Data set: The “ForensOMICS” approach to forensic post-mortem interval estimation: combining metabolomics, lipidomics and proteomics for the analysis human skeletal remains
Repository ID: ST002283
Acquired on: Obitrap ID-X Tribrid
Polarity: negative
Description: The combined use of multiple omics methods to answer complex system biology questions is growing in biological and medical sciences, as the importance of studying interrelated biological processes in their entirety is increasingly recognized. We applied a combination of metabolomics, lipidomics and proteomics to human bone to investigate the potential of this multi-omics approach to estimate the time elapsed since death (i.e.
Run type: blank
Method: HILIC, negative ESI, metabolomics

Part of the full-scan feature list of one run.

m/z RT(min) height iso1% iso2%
452.923 2.12 4.4e4 - -
330.899 2.12 2.5e4 - -
478.894 2.12 1.2e4 - -
412.902 2.12 8.0e3 - -
390.881 2.12 7.9e3 - -
188.952 2.12 2.8e4 - -
398.887 2.12 2.0e4 - -
243.000 2.12 1.8e4 - -
308.916 2.12 9.6e3 - -
278.904 2.12 9.2e3 - -
600.854 2.12 7.8e3 - -
190.949 2.13 1.6e4 - -
426.126 2.13 1.3e4 - -
429.162 2.13 1.0e4 - -
300.075 2.13 9.9e3 - -
417.899 2.13 7.6e3 - -
397.889 2.13 4.7e4 - -
115.921 2.13 3.6e4 - -
250.981 2.13 1.9e4 - -
144.924 2.13 1.8e4 - -
400.909 2.13 1.4e4 - -
376.904 2.13 7.3e3 - -
218.963 2.14 3.8e4 - -
465.877 2.14 2.0e4 - -
278.930 2.14 9.8e3 - -
411.905 2.14 9.8e3 - -
277.906 2.14 9.4e3 - -
481.869 2.14 8.0e3 - -
310.902 2.14 9.2e3 - -
308.933 2.14 8.1e3 - -
512.896 2.14 7.3e3 - -
332.922 2.15 1.7e4 - -
251.885 2.15 7.6e3 - -
232.925 2.15 1.8e4 - -
588.898 2.15 1.1e4 - -
530.866 2.15 7.4e3 - -
208.935 2.16 2.4e4 - -
345.894 2.16 1.3e4 - -
173.407 2.16 1.1e4 - -
210.932 2.16 1.1e4 - -
